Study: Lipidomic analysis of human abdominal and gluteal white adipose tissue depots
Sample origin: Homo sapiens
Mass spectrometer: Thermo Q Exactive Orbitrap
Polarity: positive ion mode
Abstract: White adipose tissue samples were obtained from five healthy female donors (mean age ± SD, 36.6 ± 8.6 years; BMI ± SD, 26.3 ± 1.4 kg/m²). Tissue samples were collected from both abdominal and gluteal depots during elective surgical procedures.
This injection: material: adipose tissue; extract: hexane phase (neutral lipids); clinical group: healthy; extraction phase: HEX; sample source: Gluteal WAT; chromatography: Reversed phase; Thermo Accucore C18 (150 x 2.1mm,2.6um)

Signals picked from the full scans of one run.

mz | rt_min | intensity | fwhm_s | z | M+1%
659.5984 | 23.30 | 4.6e5 | 21 | - | -
887.7468 | 23.30 | 3.4e5 | 32 | - | -
684.4908 | 23.30 | 2.7e5 | 215 | - | -
1021.7957 | 23.30 | 2.7e5 | 10 | - | -
489.3993 | 23.30 | 2.1e5 | 586 | - | -
979.8104 | 23.35 | 1.7e6 | 16 | 1 | 59
361.2226 | 23.35 | 1.7e6 | 234 | - | -
881.7589 | 23.35 | 1.4e6 | 50 | 1 | 61
395.3644 | 23.35 | 1.0e6 | 644 | - | -
1031.8232 | 23.35 | 8.0e5 | 16 | 1 | 78
593.5515 | 23.35 | 7.5e5 | 13 | 1 | 42
822.7931 | 23.35 | 4.5e5 | 13 | 1 | 57
354.2856 | 23.35 | 2.7e5 | 592 | - | -
913.7637 | 23.39 | 1.7e6 | 16 | 1 | 72
869.7590 | 23.39 | 1.7e6 | 13 | 1 | 65
965.7774 | 23.39 | 9.0e5 | 13 | 1 | 81
591.5361 | 23.39 | 7.6e5 | 16 | 1 | 62
383.2048 | 23.39 | 4.9e5 | 42 | - | -
610.5420 | 23.39 | 4.8e5 | 594 | - | -
570.4586 | 23.39 | 4.1e5 | 594 | - | -
955.7492 | 23.39 | 3.7e5 | 13 | 1 | 65
300.2903 | 23.39 | 3.2e5 | 589 | - | -
565.5532 | 23.39 | 2.9e5 | 31 | - | -
545.4619 | 23.39 | 2.0e5 | 253 | - | -
563.5058 | 23.39 | 1.9e5 | 10 | - | -
301.1415 | 23.39 | 1.6e5 | 26 | - | -
888.8030 | 23.43 | 3.2e5 | 32 | - | -
766.6936 | 23.43 | 3.0e5 | 366 | - | -
856.7475 | 23.43 | 2.7e5 | 39 | - | -
728.5174 | 23.43 | 2.4e5 | 50 | - | -
660.6026 | 23.43 | 2.3e5 | 18 | - | -
488.8733 | 23.43 | 2.0e5 | 29 | - | -
270.9780 | 23.43 | 1.8e5 | 24 | - | -
850.8244 | 23.48 | 1.3e6 | 13 | 1 | 58
795.7280 | 23.48 | 4.1e5 | 411 | - | -
834.7566 | 23.48 | 3.2e5 | 185 | - | -
654.3341 | 23.48 | 2.1e5 | 24 | - | -
379.9170 | 23.48 | 1.6e5 | 18 | - | -
815.7505 | 23.52 | 8.9e5 | 13 | 1 | 65
1004.9171 | 23.52 | 5.9e5 | 18 | 1 | 68
963.9106 | 23.52 | 4.4e5 | 40 | - | -
793.7633 | 23.52 | 4.3e5 | 13 | - | -
512.4170 | 23.52 | 3.8e5 | 626 | - | -
429.3736 | 23.52 | 3.1e5 | 120 | - | -
396.3678 | 23.52 | 2.9e5 | 605 | - | -
699.2574 | 23.52 | 2.2e5 | 34 | 1 | 70
483.4099 | 23.52 | 2.1e5 | 34 | - | -
1107.9510 | 23.52 | 2.0e5 | 32 | - | -
681.4868 | 23.52 | 1.9e5 | 19 | - | -
414.2700 | 23.52 | 1.7e5 | 16 | - | -
772.5433 | 23.52 | 1.7e5 | 24 | - | -
370.1293 | 23.52 | 1.5e5 | 24 | - | -
932.7405 | 23.56 | 1.3e6 | 18 | - | -
631.5672 | 23.56 | 9.1e5 | 16 | 1 | 45
876.8366 | 23.56 | 8.4e5 | 32 | 1 | 72
1102.9974 | 23.56 | 6.3e5 | 37 | 1 | 63
1141.7904 | 23.56 | 5.1e5 | 18 | 1 | 90
768.7083 | 23.56 | 3.0e5 | 280 | - | -
996.8961 | 23.56 | 2.9e5 | 50 | - | -
758.2231 | 23.56 | 2.3e5 | 40 | 1 | 71
1038.9825 | 23.56 | 2.0e5 | 16 | - | -
820.7408 | 23.61 | 1.8e6 | 342 | - | -
995.7838 | 23.61 | 8.6e5 | 18 | - | -
1073.7917 | 23.61 | 8.2e5 | 18 | 1 | 62
862.7883 | 23.61 | 7.3e5 | 45 | - | -
1022.7927 | 23.61 | 5.9e5 | 21 | 1 | 56
818.7250 | 23.61 | 5.5e5 | 174 | 1 | 72
844.7409 | 23.61 | 5.4e5 | 128 | 1 | 58
1181.0455 | 23.61 | 4.9e5 | 32 | 1 | 78
864.7648 | 23.61 | 4.3e5 | 26 | - | -
797.7438 | 23.61 | 3.7e5 | 45 | - | -
1131.7588 | 23.61 | 3.0e5 | 16 | - | -
1159.9828 | 23.61 | 2.9e5 | 37 | 1 | 72
1063.7696 | 23.61 | 2.7e5 | 16 | 1 | 85
835.7592 | 23.61 | 2.6e5 | 82 | - | -
837.7748 | 23.61 | 2.5e5 | 273 | 1 | 78
998.7828 | 23.61 | 2.2e5 | 32 | - | -
827.7106 | 23.61 | 2.2e5 | 32 | - | -
502.4115 | 23.61 | 2.0e5 | 50 | - | -
536.1670 | 23.61 | 1.7e5 | 16 | - | -
330.2638 | 23.61 | 1.4e5 | 11 | - | -
633.5831 | 23.65 | 1.7e6 | 21 | 1 | 43
604.5398 | 23.65 | 6.7e5 | 16 | - | -
1036.9252 | 23.65 | 6.2e5 | 16 | 1 | 65
460.3643 | 23.65 | 2.8e5 | 34 | - | -
989.9323 | 23.65 | 2.7e5 | 18 | - | -
380.3379 | 23.65 | 2.4e5 | 573 | - | -
571.4619 | 23.65 | 1.9e5 | 34 | - | -
893.7976 | 23.70 | 1.0e6 | 16 | 1 | 64
1133.9675 | 23.70 | 3.3e5 | 32 | 1 | 82
452.3957 | 23.70 | 3.3e5 | 631 | - | -
342.3737 | 23.70 | 1.7e5 | 50 | - | -
558.5107 | 23.70 | 1.6e5 | 27 | - | -
977.8516 | 23.74 | 1.0e6 | 13 | - | -
1129.0137 | 23.74 | 9.8e5 | 42 | 1 | 88
488.3959 | 23.74 | 7.3e5 | 621 | - | -
966.8865 | 23.74 | 6.5e5 | 16 | 1 | 56
968.9001 | 23.74 | 4.9e5 | 16 | 1 | 67
921.8265 | 23.74 | 4.5e5 | 13 | - | -
584.4745 | 23.74 | 2.5e5 | 552 | - | -
576.5076 | 23.74 | 1.6e5 | 21 | - | -
273.2621 | 23.74 | 1.3e5 | 21 | - | -
268.1991 | 23.74 | 1.0e5 | 16 | - | -
850.8247 | 23.79 | 1.2e6 | 11 | - | -
601.5214 | 23.79 | 2.7e5 | 61 | - | -
1105.0044 | 23.79 | 2.4e5 | 19 | - | -
1076.9804 | 23.79 | 1.9e5 | 19 | - | -
311.2583 | 23.79 | 1.7e5 | 37 | - | -
420.3200 | 23.79 | 1.3e5 | 19 | - | -
969.7649 | 23.83 | 1.3e6 | 19 | 1 | 50
906.7045 | 23.83 | 1.1e6 | 13 | 1 | 82
1155.0285 | 23.83 | 1.0e6 | 45 | 1 | 89
978.9079 | 23.83 | 8.0e5 | 19 | 1 | 73
996.7810 | 23.83 | 7.5e5 | 37 | 1 | 68
482.4064 | 23.83 | 6.7e5 | 704 | - | -
907.1582 | 23.83 | 4.7e5 | 19 | - | -
905.9539 | 23.83 | 3.6e5 | 16 | - | -
1038.7515 | 23.83 | 3.4e5 | 16 | - | -
1105.7380 | 23.83 | 2.9e5 | 16 | 1 | 82
340.2932 | 23.83 | 1.7e5 | 21 | - | -
1047.7812 | 23.87 | 1.1e6 | 16 | 1 | 69
1115.7708 | 23.87 | 7.2e5 | 19 | 1 | 74
1183.7557 | 23.87 | 3.6e5 | 16 | 1 | 59
1034.9130 | 23.87 | 3.0e5 | 16 | 1 | 88
420.3329 | 23.87 | 2.5e5 | 196 | - | -
344.2286 | 23.87 | 2.2e5 | 29 | - | -
565.5683 | 23.87 | 1.9e5 | 29 | - | -
1037.7520 | 23.92 | 2.5e5 | 21 | - | -
611.5458 | 23.92 | 2.4e5 | 253 | - | -
313.0975 | 23.92 | 1.6e5 | 21 | - | -
867.7801 | 23.96 | 8.5e5 | 13 | 1 | 65
556.4430 | 23.96 | 3.0e5 | 573 | - | -
378.2493 | 24.01 | 4.4e5 | 196 | - | -
517.4307 | 24.01 | 4.2e5 | 592 | - | -
584.5263 | 24.01 | 3.6e5 | 602 | - | -
288.2537 | 24.01 | 1.8e5 | 53 | - | -
591.5724 | 24.05 | 7.7e5 | 24 | 1 | 48
824.8092 | 24.05 | 4.9e5 | 11 | - | -
967.8108 | 24.05 | 3.8e5 | 16 | 1 | 74
873.8280 | 24.05 | 3.2e5 | 21 | 1 | 88
760.2222 | 24.05 | 1.6e5 | 523 | - | -
537.5370 | 24.05 | 1.5e5 | 29 | - | -
923.8052 | 24.10 | 5.6e5 | 21 | - | -
544.4587 | 24.10 | 4.7e5 | 576 | - | -
313.3664 | 24.10 | 2.0e5 | 526 | - | -
767.6960 | 24.10 | 1.4e5 | 37 | - | -
298.3472 | 24.10 | 1.3e5 | 40 | - | -
504.3907 | 24.10 | 1.2e5 | 45 | - | -
953.7777 | 24.14 | 1.7e6 | 11 | 1 | 59
1021.7667 | 24.14 | 4.3e5 | 11 | 1 | 51
943.7482 | 24.14 | 4.1e5 | 13 | - | -
639.5769 | 24.14 | 3.1e5 | 594 | 1 | 55
1008.8963 | 24.14 | 2.6e5 | 11 | - | -
904.7604 | 24.14 | 2.6e5 | 48 | - | -
1143.0270 | 24.14 | 2.5e5 | 21 | - | -
439.3831 | 24.14 | 1.7e5 | 64 | - | -
365.1062 | 24.14 | 1.5e5 | 176 | - | -
880.7464 | 24.18 | 1.8e6 | 19 | - | -
880.7643 | 24.18 | 1.6e6 | 11 | - | -
977.8524 | 24.18 | 8.7e5 | 21 | 1 | 75
1008.8442 | 24.18 | 8.0e5 | 37 | - | -
880.9065 | 24.18 | 7.9e5 | 16 | - | -
1040.9977 | 24.18 | 6.8e5 | 16 | 1 | 74
1059.8545 | 24.18 | 5.1e5 | 13 | 1 | 52
952.8909 | 24.18 | 4.7e5 | 13 | 1 | 49
988.0223 | 24.18 | 3.9e5 | 11 | - | -
987.8096 | 24.18 | 3.8e5 | 13 | - | -
681.4850 | 24.18 | 1.8e5 | 385 | - | -
553.4148 | 24.18 | 1.6e5 | 53 | - | -
836.8088 | 24.23 | 1.4e6 | 13 | 1 | 62
1017.8832 | 24.23 | 1.1e6 | 18 | 1 | 65
841.7629 | 24.23 | 4.0e5 | 13 | - | -
1067.0134 | 24.23 | 3.4e5 | 26 | 1 | 95
496.4221 | 24.23 | 3.3e5 | 576 | - | -
314.2778 | 24.23 | 1.7e5 | 542 | - | -
296.2307 | 24.23 | 1.6e5 | 42 | - | -
612.1845 | 24.23 | 1.2e5 | 11 | - | -
565.5547 | 24.27 | 5.8e5 | 13 | - | -
1183.0605 | 24.27 | 5.3e5 | 26 | 1 | 91
847.8128 | 24.27 | 4.9e5 | 13 | 1 | 62
1038.9404 | 24.27 | 4.1e5 | 29 | 1 | 69
915.7796 | 24.27 | 2.9e5 | 16 | 1 | 64
401.2176 | 24.27 | 1.6e5 | 58 | - | -
265.1804 | 24.27 | 1.3e5 | 13 | - | -
968.9028 | 24.32 | 1.0e6 | 16 | 1 | 64
947.8420 | 24.32 | 5.7e5 | 19 | 1 | 60
792.7093 | 24.32 | 3.7e5 | 328 | - | -
658.5112 | 24.32 | 1.9e5 | 507 | - | -
941.7964 | 24.36 | 9.3e5 | 13 | 1 | 64
883.7697 | 24.36 | 7.6e5 | 363 | - | -
973.8556 | 24.36 | 2.5e5 | 11 | - | -
1188.0169 | 24.36 | 2.2e5 | 21 | - | -
861.7754 | 24.36 | 1.7e5 | 89 | - | -
897.7890 | 24.40 | 1.3e6 | 13 | - | -
1131.0266 | 24.40 | 8.5e5 | 37 | 1 | 72
638.5733 | 24.40 | 6.9e5 | 665 | - | -
1135.9809 | 24.40 | 3.6e5 | 40 | 1 | 75
272.2590 | 24.45 | 7.0e5 | 579 | - | -
994.9200 | 24.45 | 1.9e5 | 19 | - | -
308.2802 | 24.45 | 1.4e5 | 497 | - | -
838.7841 | 24.45 | 1.3e5 | 37 | - | -
284.9105 | 24.45 | 1.2e5 | 21 | - | -
1157.0429 | 24.49 | 1.1e6 | 32 | 1 | 89
1033.8389 | 24.49 | 9.2e5 | 19 | 1 | 72
794.7249 | 24.49 | 7.3e5 | 350 | - | -
890.8182 | 24.49 | 4.9e5 | 114 | 1 | 59
904.8712 | 24.49 | 4.3e5 | 16 | 1 | 66
910.7935 | 24.49 | 4.0e5 | 308 | - | -
1023.8106 | 24.49 | 3.2e5 | 13 | - | -
1101.8303 | 24.49 | 2.4e5 | 16 | - | -
1050.8251 | 24.49 | 2.3e5 | 11 | - | -
585.5298 | 24.49 | 1.6e5 | 526 | - | -
1161.9997 | 24.54 | 5.2e5 | 29 | 1 | 70
613.5611 | 24.54 | 4.2e5 | 592 | - | -
661.6128 | 24.54 | 3.0e5 | 19 | - | -
1105.0104 | 24.54 | 2.7e5 | 29 | 1 | 90
1032.9540 | 24.54 | 2.6e5 | 16 | - | -
571.4621 | 24.54 | 1.3e5 | 57 | - | -
283.1755 | 24.54 | 1.3e5 | 37 | - | -
949.8559 | 24.58 | 1.5e6 | 16 | 1 | 77
843.7784 | 24.58 | 1.4e6 | 13 | 1 | 65
1007.8410 | 24.58 | 1.1e6 | 37 | - | -
1009.8396 | 24.58 | 3.8e5 | 29 | - | -
283.2638 | 24.58 | 2.6e5 | 589 | - | -
285.2430 | 24.58 | 2.0e5 | 581 | - | -
808.7412 | 24.58 | 1.8e5 | 244 | - | -
970.9160 | 24.62 | 1.7e6 | 16 | 1 | 70
921.8260 | 24.62 | 9.2e5 | 19 | 1 | 65
975.8703 | 24.62 | 4.9e5 | 19 | 1 | 83
1026.9399 | 24.62 | 3.1e5 | 24 | 1 | 96
654.3334 | 24.62 | 2.7e5 | 523 | - | -
878.8563 | 24.71 | 4.2e5 | 13 | 1 | 69
527.4359 | 24.71 | 1.6e5 | 512 | - | -
858.7589 | 24.71 | 1.5e5 | 37 | - | -
996.9313 | 24.71 | 1.5e5 | 11 | - | -
553.4147 | 24.71 | 1.3e5 | 71 | - | -
1008.8278 | 24.76 | 6.2e5 | 11 | - | -
633.5823 | 24.76 | 4.0e5 | 13 | - | -
680.4820 | 24.76 | 3.2e5 | 581 | - | -
1024.8166 | 24.76 | 2.9e5 | 32 | 1 | 56
997.7987 | 24.76 | 2.8e5 | 11 | - | -
635.5978 | 24.76 | 2.4e5 | 11 | - | -
1006.9384 | 24.76 | 2.4e5 | 11 | - | -
1075.8086 | 24.76 | 2.3e5 | 13 | - | -
934.8050 | 24.80 | 7.8e5 | 13 | 1 | 71
605.5519 | 24.80 | 4.4e5 | 16 | - | -
934.7557 | 24.80 | 3.3e5 | 13 | - | -
935.0083 | 24.80 | 3.2e5 | 13 | 1 | 72
759.2244 | 24.80 | 1.8e5 | 518 | - | -
890.8558 | 24.85 | 1.7e6 | 14 | 1 | 66
1039.9495 | 24.85 | 2.8e5 | 16 | - | -
493.1231 | 24.85 | 1.2e5 | 16 | - | -
895.8111 | 24.89 | 8.8e5 | 16 | 1 | 55
1171.0584 | 24.89 | 2.0e5 | 11 | - | -
343.1320 | 24.89 | 2.0e5 | 230 | - | -
995.8407 | 24.94 | 6.0e5 | 14 | 1 | 78
946.8763 | 24.94 | 5.0e5 | 25 | - | -
651.8681 | 24.94 | 1.5e5 | 126 | - | -
951.8287 | 24.94 | 1.3e5 | 14 | - | -
1005.8835 | 24.99 | 9.3e5 | 16 | 1 | 65
1040.9587 | 24.99 | 7.3e5 | 19 | 1 | 80
1069.0270 | 24.99 | 6.9e5 | 16 | 1 | 77
1035.8720 | 24.99 | 5.0e5 | 16 | 1 | 79
1091.0097 | 24.99 | 3.3e5 | 14 | 1 | 80
371.1633 | 24.99 | 3.2e5 | 235 | - | -
1185.0764 | 24.99 | 2.4e5 | 41 | 1 | 78
1045.9155 | 24.99 | 2.4e5 | 16 | 1 | 72
383.2048 | 25.03 | 1.4e6 | 176 | - | -
612.5577 | 25.03 | 9.3e5 | 602 | - | -
897.7314 | 25.03 | 2.7e5 | 449 | - | -
326.2329 | 25.03 | 1.3e5 | 14 | - | -
267.2325 | 25.03 | 1.2e5 | 478 | - | -
358.2014 | 25.08 | 1.2e5 | 128 | - | -
929.7947 | 25.12 | 1.8e6 | 17 | 1 | 63
370.2958 | 25.12 | 1.6e5 | 542 | - | -
970.9170 | 25.17 | 1.2e6 | 14 | 1 | 72
1043.0140 | 25.17 | 5.7e5 | 14 | 1 | 66
1159.0591 | 25.17 | 5.0e5 | 17 | 1 | 75
975.8723 | 25.17 | 4.9e5 | 17 | 1 | 67
607.5670 | 25.17 | 4.9e5 | 14 | - | -
1164.0144 | 25.17 | 2.9e5 | 17 | 1 | 73
864.8403 | 25.17 | 2.7e5 | 11 | - | -
439.1513 | 25.17 | 1.5e5 | 166 | - | -
514.4103 | 25.17 | 1.3e5 | 22 | - | -
709.8266 | 25.17 | 1.2e5 | 101 | - | -
897.8260 | 25.21 | 1.6e6 | 16 | 1 | 61
969.8264 | 25.21 | 4.4e5 | 16 | 1 | 66
1064.9950 | 25.21 | 2.5e5 | 14 | - | -
770.8520 | 25.21 | 1.9e5 | 163 | - | -
298.2460 | 25.21 | 1.2e5 | 17 | - | -
425.1353 | 25.26 | 1.8e5 | 198 | - | -
903.7463 | 25.31 | 1.9e5 | 337 | - | -
920.8634 | 25.35 | 7.0e5 | 16 | 1 | 64
436.3431 | 25.35 | 5.1e5 | 187 | - | -
357.1476 | 25.35 | 4.7e5 | 222 | - | -
988.8207 | 25.35 | 3.5e5 | 16 | - | -
384.2083 | 25.35 | 2.9e5 | 174 | - | -
702.8652 | 25.35 | 2.9e5 | 165 | - | -
586.5423 | 25.35 | 2.5e5 | 589 | - | -
925.8151 | 25.35 | 2.1e5 | 24 | - | -
869.7003 | 25.35 | 1.3e5 | 104 | - | -
261.1114 | 25.35 | 1.1e5 | 74 | - | -
1017.9568 | 25.39 | 1.0e6 | 16 | 1 | 31
1028.9578 | 25.39 | 5.2e5 | 16 | 1 | 85
932.9034 | 25.39 | 4.0e5 | 16 | 1 | 60
1061.8695 | 25.39 | 4.0e5 | 14 | 1 | 79
1133.0449 | 25.39 | 2.8e5 | 19 | 1 | 90
772.2752 | 25.39 | 1.3e5 | 465 | - | -
767.6972 | 25.39 | 1.2e5 | 270 | - | -
719.8561 | 25.39 | 1.1e5 | 93 | - | -
998.9471 | 25.44 | 1.8e5 | 14 | - | -
1033.9137 | 25.44 | 1.4e5 | 30 | - | -
977.8886 | 25.49 | 1.1e6 | 16 | 1 | 72
337.2742 | 25.49 | 1.2e5 | 313 | - | -
922.7868 | 25.49 | 1.1e5 | 27 | - | -
909.7880 | 25.53 | 7.0e5 | 385 | - | -
927.8361 | 25.53 | 5.7e5 | 44 | - | -
866.8559 | 25.53 | 5.5e5 | 19 | 1 | 62
871.8104 | 25.53 | 4.0e5 | 16 | 1 | 53
898.7364 | 25.53 | 1.5e5 | 382 | - | -
493.1234 | 25.53 | 1.2e5 | 90 | - | -
390.3223 | 25.53 | 9.8e4 | 14 | - | -
437.3467 | 25.58 | 1.6e5 | 155 | - | -
432.3330 | 25.58 | 1.2e5 | 437 | - | -
983.8422 | 25.62 | 1.7e6 | 19 | 1 | 65
906.8878 | 25.62 | 2.3e5 | 16 | - | -
772.5429 | 25.62 | 1.1e5 | 14 | - | -
651.3369 | 25.62 | 1.0e5 | 52 | - | -
764.6784 | 25.67 | 1.2e5 | 136 | - | -
312.3630 | 25.71 | 5.9e5 | 586 | - | -
694.8339 | 25.71 | 9.7e4 | 16 | - | -
853.7274 | 25.76 | 9.5e5 | 390 | - | -
918.8873 | 25.76 | 5.2e5 | 16 | - | -
923.8420 | 25.76 | 3.3e5 | 13 | - | -
399.2516 | 25.76 | 2.1e5 | 578 | - | -
1068.9909 | 25.76 | 1.4e5 | 11 | - | -
537.3969 | 25.76 | 1.1e5 | 38 | - | -
738.6624 | 25.76 | 1.1e5 | 232 | - | -
838.8398 | 25.76 | 9.8e4 | 24 | - | -
1042.9761 | 25.80 | 1.1e6 | 19 | 1 | 75
1047.9313 | 25.80 | 4.3e5 | 16 | 1 | 71
1023.8737 | 25.80 | 2.6e5 | 11 | 1 | 67
974.9082 | 25.80 | 1.8e5 | 11 | - | -
459.3034 | 25.80 | 1.0e5 | 38 | - | -
951.8737 | 25.85 | 1.6e6 | 24 | 1 | 68
879.7435 | 25.89 | 1.5e6 | 353 | - | -
905.7607 | 25.89 | 6.9e5 | 385 | - | -
851.7132 | 25.89 | 4.3e5 | 353 | - | -
877.7287 | 25.89 | 3.7e5 | 366 | 1 | 61
827.7114 | 25.89 | 3.6e5 | 385 | 1 | 60
825.6964 | 25.89 | 3.3e5 | 369 | - | -
939.9084 | 25.89 | 2.4e5 | 19 | - | -
835.7604 | 25.89 | 1.3e5 | 217 | - | -
861.7763 | 25.89 | 1.2e5 | 22 | - | -
696.5791 | 25.89 | 1.2e5 | 437 | - | -
369.8886 | 25.94 | 2.3e5 | 502 | - | -
504.3913 | 25.98 | 1.1e5 | 55 | - | -
452.2351 | 25.98 | 1.0e5 | 63 | - | -
981.8847 | 26.03 | 1.8e6 | 16 | 1 | 71
920.9030 | 26.03 | 1.6e6 | 16 | 1 | 66
925.8578 | 26.03 | 1.1e6 | 16 | 1 | 66
957.8280 | 26.03 | 2.4e5 | 22 | 1 | 83
997.8594 | 26.03 | 2.1e5 | 11 | 1 | 75
895.7155 | 26.03 | 1.9e5 | 380 | - | -
597.4417 | 26.03 | 1.1e5 | 30 | - | -
298.2465 | 26.03 | 9.6e4 | 38 | - | -
1037.8900 | 26.17 | 5.6e5 | 14 | 1 | 70
799.6811 | 26.17 | 1.3e5 | 222 | - | -
1000.9672 | 26.26 | 1.9e5 | 11 | - | -
750.7952 | 26.26 | 1.2e5 | 57 | - | -
823.6821 | 26.26 | 9.5e4 | 22 | - | -
950.9130 | 26.31 | 4.3e5 | 41 | 1 | 65
955.8689 | 26.31 | 2.0e5 | 38 | 1 | 74
973.9392 | 26.31 | 1.5e5 | 11 | - | -
894.8879 | 26.35 | 2.2e5 | 14 | - | -
1011.8743 | 26.44 | 5.2e5 | 16 | 1 | 70
500.3960 | 26.49 | 9.8e4 | 204 | - | -
886.7925 | 26.49 | 9.1e4 | 16 | - | -
1030.9764 | 26.53 | 6.1e5 | 19 | 1 | 73
1035.9318 | 26.53 | 2.8e5 | 14 | 1 | 73
490.3759 | 26.53 | 8.7e4 | 68 | - | -
537.3967 | 26.53 | 8.2e4 | 30 | - | -
856.7463 | 26.58 | 4.0e5 | 414 | - | -
740.6407 | 26.58 | 1.0e5 | 36 | - | -
974.9503 | 26.62 | 8.6e5 | 14 | 1 | 76
979.9053 | 26.62 | 6.5e5 | 14 | 1 | 70
269.2481 | 26.62 | 1.4e5 | 507 | - | -
301.9009 | 26.62 | 1.2e5 | 446 | - | -
684.8047 | 26.62 | 1.0e5 | 52 | - | -
610.1857 | 26.67 | 3.9e5 | 581 | - | -
865.7703 | 26.67 | 1.1e5 | 36 | - | -
867.7432 | 26.67 | 1.1e5 | 219 | - | -
964.9291 | 26.72 | 1.5e6 | 22 | 1 | 64
969.8851 | 26.72 | 6.3e5 | 22 | 1 | 61
758.2233 | 26.72 | 2.6e5 | 515 | - | -
612.1841 | 26.72 | 1.5e5 | 443 | - | -
871.7618 | 26.72 | 9.4e4 | 33 | - | -
593.5997 | 26.72 | 8.5e4 | 46 | - | -
855.8317 | 26.76 | 9.3e5 | 16 | 1 | 59
526.4326 | 26.76 | 5.2e5 | 644 | - | -
